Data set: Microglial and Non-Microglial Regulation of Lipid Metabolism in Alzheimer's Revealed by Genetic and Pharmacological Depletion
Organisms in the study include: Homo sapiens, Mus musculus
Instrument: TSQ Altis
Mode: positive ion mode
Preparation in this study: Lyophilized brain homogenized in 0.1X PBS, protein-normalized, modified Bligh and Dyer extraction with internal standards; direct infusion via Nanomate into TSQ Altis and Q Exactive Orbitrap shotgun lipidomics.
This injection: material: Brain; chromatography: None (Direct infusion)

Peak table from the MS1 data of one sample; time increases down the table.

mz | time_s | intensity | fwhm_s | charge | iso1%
710.8 | 321 | 4.0e5 | 28 | - | -
950.6 | 321 | 3.9e5 | 33 | - | -
892.2 | 322 | 7.5e5 | 7 | - | -
750.4 | 322 | 5.5e5 | 47 | - | -
890.4 | 322 | 5.2e5 | 11 | - | -
679.0 | 322 | 5.0e5 | 6 | - | -
757.7 | 322 | 4.4e5 | 30 | - | -
600.9 | 322 | 4.0e5 | 16 | - | -
846.7 | 323 | 4.7e5 | 16 | - | -
698.5 | 323 | 4.7e5 | 6 | - | -
664.4 | 323 | 4.5e5 | 74 | - | -
966.6 | 323 | 4.1e5 | 267 | - | -
923.0 | 323 | 4.0e5 | 291 | - | -
658.3 | 323 | 4.6e5 | 29 | - | -
907.5 | 323 | 3.9e5 | 271 | - | -
624.3 | 324 | 5.5e5 | 8 | - | -
625.8 | 324 | 5.0e5 | 7 | - | -
723.6 | 324 | 4.9e5 | 14 | - | -
629.5 | 324 | 4.6e5 | 47 | - | -
691.6 | 324 | 4.0e5 | 13 | - | -
621.8 | 324 | 4.0e5 | 14 | - | -
940.6 | 325 | 6.8e5 | 3 | 1 | 74
683.7 | 325 | 5.2e5 | 5 | - | -
609.2 | 325 | 4.9e5 | 13 | - | -
610.8 | 325 | 4.5e5 | 269 | - | -
649.6 | 325 | 4.2e5 | 276 | - | -
612.7 | 325 | 4.0e5 | 10 | - | -
867.8 | 325 | 3.9e5 | 28 | - | -
800.7 | 326 | 5.1e5 | 10 | - | -
607.0 | 326 | 4.7e5 | 276 | - | -
864.4 | 326 | 4.3e5 | 13 | - | -
731.3 | 326 | 4.0e5 | 37 | - | -
771.1 | 326 | 3.9e5 | 5 | - | -
913.7 | 327 | 6.3e5 | 10 | - | -
752.5 | 327 | 5.7e5 | 42 | - | -
866.9 | 327 | 4.0e5 | 8 | - | -
670.3 | 327 | 8.9e5 | 4 | - | -
671.6 | 327 | 6.7e5 | 4 | - | -
904.4 | 327 | 4.8e5 | 336 | - | -
759.2 | 327 | 4.5e5 | 8 | - | -
651.6 | 328 | 5.4e5 | 10 | - | -
659.0 | 328 | 4.7e5 | 37 | - | -
898.5 | 328 | 4.4e5 | 277 | - | -
613.2 | 329 | 5.7e5 | 22 | - | -
846.4 | 329 | 5.5e5 | 52 | - | -
612.4 | 329 | 5.3e5 | 299 | - | -
879.3 | 329 | 5.1e5 | 9 | - | -
615.5 | 329 | 4.5e5 | 24 | - | -
689.9 | 330 | 7.8e5 | 4 | - | -
690.7 | 330 | 5.9e5 | 21 | - | -
707.1 | 330 | 4.3e5 | 38 | - | -
838.8 | 330 | 4.0e5 | 7 | - | -
665.6 | 331 | 4.1e5 | 25 | - | -
603.3 | 331 | 7.9e5 | 30 | - | -
748.0 | 331 | 4.2e5 | 30 | - | -
729.3 | 331 | 4.1e5 | 22 | - | -
745.4 | 331 | 3.9e5 | 89 | - | -
930.6 | 332 | 6.5e5 | 12 | - | -
929.5 | 332 | 6.0e5 | 20 | - | -
928.0 | 332 | 5.2e5 | 2 | - | -
641.0 | 332 | 5.0e5 | 34 | - | -
869.8 | 332 | 4.3e5 | 10 | - | -
897.4 | 332 | 4.2e5 | 28 | - | -
669.5 | 333 | 5.5e5 | 10 | - | -
939.7 | 333 | 5.0e5 | 42 | - | -
946.5 | 333 | 4.7e5 | 26 | - | -
847.7 | 333 | 4.4e5 | 10 | - | -
938.8 | 333 | 4.0e5 | 12 | - | -
879.6 | 334 | 5.5e5 | 34 | - | -
721.0 | 334 | 4.6e5 | 38 | - | -
639.4 | 334 | 4.1e5 | 19 | - | -
744.9 | 334 | 3.9e5 | 10 | - | -
975.4 | 334 | 3.8e5 | 26 | - | -
901.8 | 335 | 5.9e5 | 18 | - | -
625.3 | 335 | 5.4e5 | 29 | - | -
630.5 | 335 | 5.0e5 | 339 | - | -
900.7 | 335 | 4.5e5 | 26 | - | -
734.0 | 335 | 4.2e5 | 11 | - | -
929.9 | 335 | 4.0e5 | 8 | - | -
898.3 | 335 | 4.0e5 | 31 | - | -
794.5 | 335 | 1.8e6 | 34 | - | -
876.0 | 335 | 4.1e5 | 12 | 1 | 79
608.8 | 335 | 4.1e5 | 26 | - | -
674.6 | 335 | 3.9e5 | 58 | - | -
657.4 | 336 | 4.7e5 | 60 | - | -
748.5 | 336 | 4.0e5 | 22 | - | -
617.5 | 336 | 3.8e5 | 44 | - | -
880.4 | 338 | 6.2e5 | 33 | 1 | 67
641.4 | 338 | 5.1e5 | 8 | - | -
736.0 | 338 | 4.0e5 | 11 | - | -
601.4 | 339 | 4.9e5 | 44 | - | -
623.6 | 339 | 4.6e5 | 43 | - | -
890.0 | 339 | 4.9e5 | 9 | - | -
675.3 | 339 | 4.3e5 | 29 | - | -
685.5 | 340 | 4.2e5 | 18 | - | -
748.8 | 340 | 4.2e5 | 22 | - | -
654.5 | 340 | 3.9e5 | 292 | - | -
771.1 | 341 | 4.3e5 | 7 | - | -
907.2 | 341 | 4.2e5 | 24 | - | -
827.1 | 341 | 4.2e5 | 8 | - | -
662.9 | 341 | 3.8e5 | 24 | - | -
961.6 | 342 | 4.7e5 | 63 | 1 | 96
908.8 | 342 | 4.0e5 | 11 | - | -
898.5 | 342 | 3.8e5 | 14 | - | -
641.0 | 342 | 3.8e5 | 8 | - | -
942.5 | 343 | 5.8e5 | 14 | - | -
874.6 | 343 | 4.5e5 | 14 | - | -
847.3 | 343 | 4.4e5 | 21 | - | -
905.3 | 343 | 4.4e5 | 55 | - | -
830.2 | 343 | 4.3e5 | 10 | - | -
687.0 | 343 | 3.9e5 | 31 | - | -
609.2 | 343 | 5.2e5 | 6 | - | -
990.2 | 343 | 5.1e5 | 21 | - | -
917.3 | 343 | 4.8e5 | 34 | - | -
988.8 | 343 | 4.8e5 | 8 | - | -
877.4 | 343 | 4.3e5 | 301 | - | -
895.0 | 343 | 4.2e5 | 19 | - | -
965.4 | 343 | 3.9e5 | 55 | - | -
832.0 | 344 | 4.3e5 | 6 | - | -
966.2 | 345 | 3.9e5 | 20 | - | -
679.4 | 346 | 6.1e5 | 25 | - | -
826.2 | 346 | 4.5e5 | 9 | - | -
934.5 | 346 | 4.5e5 | 18 | - | -
918.0 | 346 | 4.5e5 | 27 | - | -
777.1 | 346 | 4.2e5 | 12 | - | -
652.5 | 346 | 4.1e5 | 26 | - | -
631.4 | 347 | 1.1e6 | 318 | - | -
995.5 | 347 | 5.1e5 | 21 | - | -
685.2 | 347 | 4.8e5 | 45 | - | -
784.9 | 347 | 4.5e5 | 9 | - | -
760.2 | 347 | 4.1e5 | 22 | - | -
667.5 | 347 | 3.9e5 | 28 | - | -
637.2 | 347 | 8.9e5 | 32 | - | -
616.5 | 347 | 4.7e5 | 42 | - | -
945.4 | 347 | 4.7e5 | 18 | - | -
831.2 | 347 | 4.1e5 | 7 | - | -
888.6 | 347 | 4.1e5 | 307 | 1 | 80
730.2 | 347 | 3.9e5 | 30 | - | -
864.4 | 348 | 5.4e5 | 18 | - | -
613.5 | 348 | 5.2e5 | 18 | - | -
930.4 | 348 | 4.7e5 | 42 | - | -
985.5 | 348 | 4.6e5 | 16 | - | -
717.0 | 348 | 4.5e5 | 45 | - | -
601.6 | 348 | 4.4e5 | 26 | - | -
908.5 | 348 | 4.3e5 | 36 | - | -
861.6 | 348 | 4.1e5 | 37 | - | -
803.5 | 349 | 6.1e5 | 27 | - | -
734.6 | 349 | 5.8e5 | 6 | - | -
852.1 | 349 | 4.6e5 | 7 | - | -
699.1 | 349 | 4.5e5 | 5 | - | -
890.6 | 349 | 4.5e5 | 23 | - | -
724.7 | 349 | 4.2e5 | 6 | - | -
729.4 | 349 | 3.9e5 | 66 | - | -
689.1 | 350 | 5.3e5 | 26 | - | -
747.5 | 350 | 4.5e5 | 21 | - | -
602.7 | 350 | 4.2e5 | 11 | - | -
654.7 | 350 | 4.1e5 | 16 | - | -
639.1 | 351 | 6.9e5 | 14 | - | -
946.4 | 351 | 5.3e5 | 9 | - | -
656.6 | 351 | 4.7e5 | 36 | - | -
675.6 | 351 | 4.6e5 | 17 | - | -
875.5 | 351 | 4.4e5 | 51 | - | -
957.5 | 351 | 4.0e5 | 22 | - | -
984.7 | 352 | 5.1e5 | 18 | 1 | 74
983.4 | 352 | 4.6e5 | 53 | - | -
611.4 | 352 | 4.6e5 | 10 | - | -
636.4 | 352 | 4.3e5 | 71 | - | -
982.4 | 352 | 4.0e5 | 6 | - | -
655.7 | 352 | 4.0e5 | 5 | - | -
903.5 | 352 | 3.9e5 | 30 | - | -
784.2 | 352 | 6.0e5 | 6 | - | -
916.5 | 352 | 4.6e5 | 55 | - | -
613.8 | 352 | 4.0e5 | 4 | - | -
763.5 | 353 | 5.0e5 | 24 | - | -
938.6 | 353 | 4.5e5 | 18 | - | -
896.0 | 353 | 4.3e5 | 6 | - | -
910.5 | 353 | 4.2e5 | 32 | - | -
621.2 | 353 | 4.2e5 | 59 | - | -
952.4 | 353 | 4.0e5 | 17 | - | -
646.7 | 353 | 3.9e5 | 25 | - | -
951.7 | 353 | 3.9e5 | 56 | - | -
981.5 | 353 | 3.8e5 | 37 | - | -
897.5 | 354 | 5.2e5 | 28 | - | -
653.1 | 354 | 4.9e5 | 26 | - | -
691.0 | 354 | 4.8e5 | 12 | - | -
838.2 | 354 | 4.5e5 | 6 | - | -
861.4 | 354 | 3.9e5 | 8 | - | -
761.1 | 354 | 3.8e5 | 13 | - | -
772.5 | 355 | 4.7e5 | 17 | - | -
726.4 | 355 | 3.9e5 | 22 | - | -
829.8 | 356 | 6.6e5 | 8 | - | -
683.4 | 356 | 4.5e5 | 77 | - | -
753.6 | 356 | 4.3e5 | 5 | - | -
913.3 | 357 | 6.2e5 | 11 | - | -
746.6 | 357 | 5.0e5 | 67 | - | -
607.4 | 357 | 4.9e5 | 17 | - | -
911.4 | 357 | 4.8e5 | 39 | - | -
707.3 | 357 | 4.3e5 | 17 | - | -
998.1 | 357 | 4.2e5 | 6 | - | -
950.1 | 357 | 4.1e5 | 14 | 1 | 67
937.5 | 357 | 4.1e5 | 13 | - | -
610.1 | 357 | 3.9e5 | 28 | - | -
946.8 | 357 | 3.9e5 | 5 | - | -
929.8 | 358 | 6.8e5 | 5 | - | -
754.2 | 358 | 6.1e5 | 13 | - | -
752.8 | 358 | 4.9e5 | 14 | - | -
927.4 | 358 | 4.1e5 | 43 | - | -
948.2 | 358 | 4.0e5 | 39 | - | -
730.5 | 359 | 4.7e5 | 6 | - | -
867.3 | 359 | 4.6e5 | 15 | - | -
617.1 | 359 | 4.4e5 | 26 | - | -
722.7 | 359 | 4.4e5 | 10 | - | -
673.1 | 359 | 4.2e5 | 35 | - | -
805.0 | 360 | 5.5e5 | 8 | - | -
686.8 | 360 | 5.4e5 | 10 | 1 | 66
761.6 | 360 | 5.2e5 | 18 | - | -
934.3 | 360 | 4.8e5 | 19 | - | -
651.0 | 360 | 3.9e5 | 6 | - | -
886.1 | 360 | 3.8e5 | 7 | - | -
623.1 | 360 | 4.9e5 | 41 | 1 | 61
909.5 | 360 | 4.5e5 | 34 | - | -
892.4 | 361 | 4.8e5 | 55 | - | -
824.7 | 361 | 4.2e5 | 6 | - | -
936.2 | 362 | 7.5e5 | 7 | 1 | 71
935.3 | 362 | 5.1e5 | 59 | - | -
619.3 | 362 | 4.6e5 | 19 | - | -
749.7 | 362 | 4.3e5 | 40 | - | -
901.6 | 362 | 4.0e5 | 28 | - | -
914.8 | 362 | 4.0e5 | 37 | - | -
873.1 | 362 | 3.9e5 | 5 | - | -
661.0 | 362 | 3.9e5 | 29 | - | -
855.7 | 364 | 6.7e5 | 6 | - | -
846.6 | 364 | 4.9e5 | 17 | - | -
862.5 | 364 | 4.8e5 | 50 | - | -
641.0 | 364 | 4.5e5 | 10 | - | -
926.7 | 364 | 3.8e5 | 12 | - | -
949.1 | 364 | 5.0e5 | 24 | - | -
663.5 | 364 | 4.6e5 | 81 | - | -
830.8 | 364 | 4.2e5 | 16 | - | -
610.7 | 364 | 3.9e5 | 22 | - | -
774.6 | 365 | 7.0e5 | 7 | - | -
603.0 | 365 | 5.4e5 | 19 | - | -
873.5 | 365 | 4.3e5 | 67 | - | -
600.4 | 366 | 9.8e5 | 3 | - | -
601.3 | 366 | 9.2e5 | 5 | - | -
824.4 | 366 | 6.6e5 | 328 | - | -
929.5 | 366 | 5.0e5 | 28 | - | -
945.2 | 366 | 3.9e5 | 7 | - | -
890.3 | 366 | 3.9e5 | 42 | - | -
756.7 | 367 | 5.4e5 | 6 | - | -
815.0 | 367 | 5.1e5 | 9 | - | -
918.4 | 367 | 4.5e5 | 3 | - | -
860.2 | 367 | 4.2e5 | 10 | - | -
889.9 | 367 | 4.1e5 | 5 | - | -
652.2 | 367 | 4.0e5 | 27 | - | -
618.8 | 367 | 4.0e5 | 8 | - | -
669.3 | 368 | 1.2e6 | 16 | - | -
747.3 | 368 | 5.1e5 | 12 | - | -
671.7 | 368 | 4.4e5 | 6 | - | -
988.3 | 368 | 4.3e5 | 32 | - | -
668.5 | 368 | 4.2e5 | 22 | - | -
980.5 | 368 | 3.8e5 | 31 | - | -
679.2 | 368 | 7.0e5 | 18 | - | -
613.2 | 368 | 6.7e5 | 42 | 1 | 57
614.4 | 368 | 6.0e5 | 29 | - | -
612.9 | 368 | 5.5e5 | 10 | - | -
707.6 | 368 | 4.5e5 | 25 | - | -
616.3 | 368 | 4.5e5 | 42 | - | -
852.1 | 368 | 4.3e5 | 6 | - | -
932.8 | 368 | 4.0e5 | 9 | - | -
894.4 | 369 | 5.3e5 | 86 | - | -
831.4 | 369 | 4.4e5 | 9 | - | -
605.8 | 369 | 4.1e5 | 18 | - | -
976.3 | 369 | 4.0e5 | 59 | - | -
897.9 | 369 | 3.9e5 | 13 | - | -
900.8 | 369 | 3.9e5 | 19 | - | -
675.5 | 369 | 3.8e5 | 6 | - | -
761.3 | 370 | 4.9e5 | 21 | - | -
800.7 | 370 | 4.2e5 | 8 | - | -
648.8 | 370 | 4.0e5 | 23 | - | -
667.3 | 370 | 3.9e5 | 3 | - | -
906.2 | 370 | 3.9e5 | 12 | - | -
877.0 | 370 | 3.9e5 | 10 | - | -
886.5 | 370 | 3.8e5 | 38 | - | -
629.2 | 371 | 9.0e5 | 11 | - | -
628.2 | 371 | 6.6e5 | 8 | - | -
627.3 | 371 | 6.4e5 | 8 | - | -
648.4 | 371 | 5.2e5 | 20 | - | -
858.0 | 371 | 4.9e5 | 6 | - | -
878.4 | 371 | 4.9e5 | 42 | - | -
889.5 | 371 | 4.7e5 | 43 | 1 | 87
866.2 | 371 | 4.6e5 | 38 | - | -
762.7 | 371 | 4.2e5 | 9 | - | -
725.0 | 371 | 4.0e5 | 18 | - | -
910.2 | 371 | 4.0e5 | 40 | - | -
700.4 | 372 | 1.1e6 | 13 | - | -
603.4 | 372 | 7.7e5 | 21 | - | -
699.3 | 372 | 6.1e5 | 25 | - | -
750.3 | 372 | 5.1e5 | 18 | - | -
957.2 | 372 | 4.4e5 | 24 | - | -
698.8 | 372 | 4.0e5 | 8 | - | -
625.7 | 372 | 3.9e5 | 34 | - | -
734.3 | 372 | 8.8e5 | 3 | - | -
753.2 | 372 | 4.7e5 | 6 | - | -
978.3 | 372 | 4.3e5 | 52 | - | -
974.2 | 372 | 4.3e5 | 4 | - | -
747.7 | 372 | 3.9e5 | 26 | - | -
704.0 | 373 | 5.6e5 | 7 | - | -
706.6 | 373 | 5.4e5 | 32 | - | -
958.3 | 373 | 4.5e5 | 41 | - | -
631.7 | 374 | 6.2e5 | 4 | - | -
641.3 | 374 | 5.4e5 | 46 | - | -
776.9 | 374 | 4.7e5 | 18 | - | -
778.8 | 374 | 4.6e5 | 6 | - | -
720.2 | 375 | 6.9e5 | 6 | - | -
721.1 | 375 | 6.1e5 | 5 | - | -
844.6 | 376 | 6.5e5 | 22 | - | -
845.5 | 376 | 6.1e5 | 26 | - | -
717.4 | 376 | 4.9e5 | 16 | - | -
860.3 | 376 | 4.4e5 | 6 | - | -
733.4 | 376 | 4.4e5 | 44 | - | -
718.8 | 376 | 4.1e5 | 18 | - | -
928.3 | 376 | 4.0e5 | 14 | - | -
982.6 | 376 | 4.2e5 | 40 | - | -
634.8 | 377 | 5.5e5 | 14 | - | -
704.4 | 377 | 4.2e5 | 51 | - | -
865.6 | 377 | 4.1e5 | 4 | - | -
895.5 | 378 | 6.7e5 | 20 | - | -
896.9 | 378 | 6.6e5 | 7 | - | -
750.5 | 378 | 5.7e5 | 41 | - | -
717.0 | 378 | 4.7e5 | 5 | - | -
945.3 | 378 | 4.3e5 | 7 | - | -
825.9 | 378 | 4.0e5 | 10 | - | -
637.0 | 379 | 6.0e5 | 20 | - | -
831.7 | 379 | 4.4e5 | 7 | - | -
846.2 | 379 | 4.2e5 | 20 | - | -
749.4 | 380 | 4.9e5 | 38 | - | -
635.2 | 380 | 4.8e5 | 8 | - | -
640.4 | 380 | 4.7e5 | 14 | - | -
674.5 | 380 | 4.3e5 | 30 | - | -
858.5 | 380 | 5.7e5 | 27 | 1 | 79
723.1 | 380 | 4.4e5 | 8 | - | -
649.5 | 380 | 3.9e5 | 38 | - | -
896.4 | 381 | 5.0e5 | 61 | - | -
847.1 | 381 | 4.0e5 | 6 | - | -
929.8 | 382 | 5.4e5 | 15 | - | -
752.7 | 382 | 5.4e5 | 7 | - | -
755.0 | 382 | 4.8e5 | 8 | - | -
650.6 | 382 | 4.7e5 | 10 | - | -
655.2 | 382 | 4.2e5 | 20 | - | -
907.6 | 382 | 4.1e5 | 17 | - | -
879.8 | 382 | 4.0e5 | 13 | - | -
614.8 | 383 | 4.4e5 | 35 | - | -
687.6 | 384 | 5.9e5 | 11 | - | -
685.3 | 384 | 5.7e5 | 19 | - | -
822.1 | 384 | 5.1e5 | 10 | - | -
803.7 | 384 | 5.0e5 | 13 | - | -
688.5 | 384 | 4.5e5 | 25 | - | -
685.8 | 384 | 4.5e5 | 7 | - | -
923.8 | 384 | 4.0e5 | 16 | - | -
956.2 | 384 | 4.0e5 | 23 | - | -
602.9 | 384 | 3.9e5 | 7 | - | -
710.3 | 384 | 4.9e5 | 35 | - | -
839.1 | 384 | 4.8e5 | 17 | - | -
691.1 | 384 | 4.3e5 | 24 | - | -
883.8 | 384 | 3.8e5 | 23 | - | -
754.5 | 385 | 5.9e5 | 10 | - | -
607.1 | 385 | 4.7e5 | 27 | - | -
675.2 | 385 | 4.5e5 | 30 | - | -
907.2 | 385 | 4.0e5 | 34 | - | -
918.8 | 385 | 3.8e5 | 14 | - | -
925.2 | 386 | 4.8e5 | 11 | - | -
764.8 | 386 | 4.6e5 | 6 | - | -
731.6 | 386 | 4.0e5 | 37 | - | -
666.9 | 386 | 4.0e5 | 10 | - | -
909.7 | 386 | 4.0e5 | 23 | - | -
926.7 | 386 | 3.9e5 | 18 | - | -
875.5 | 387 | 5.3e5 | 40 | - | -
619.6 | 387 | 4.4e5 | 12 | - | -
879.4 | 387 | 4.2e5 | 34 | - | -
652.6 | 387 | 4.1e5 | 45 | - | -
948.4 | 387 | 4.0e5 | 30 | - | -
975.8 | 387 | 3.9e5 | 12 | 1 | 73
609.2 | 388 | 5.6e5 | 40 | - | -
802.9 | 388 | 4.5e5 | 6 | - | -
627.0 | 388 | 4.1e5 | 21 | - | -
656.8 | 388 | 6.6e5 | 11 | - | -
917.4 | 388 | 4.9e5 | 10 | - | -
897.8 | 388 | 4.5e5 | 14 | - | -
771.8 | 388 | 4.3e5 | 46 | - | -
921.0 | 388 | 4.3e5 | 8 | - | -
654.6 | 388 | 4.2e5 | 39 | - | -
916.5 | 388 | 4.1e5 | 18 | - | -
829.3 | 388 | 3.9e5 | 15 | - | -
757.7 | 390 | 4.2e5 | 8 | - | -
894.0 | 390 | 4.0e5 | 2 | - | -
926.3 | 390 | 3.9e5 | 34 | - | -
760.5 | 391 | 5.1e5 | 49 | - | -
860.2 | 391 | 4.5e5 | 9 | - | -
734.1 | 391 | 4.0e5 | 6 | - | -
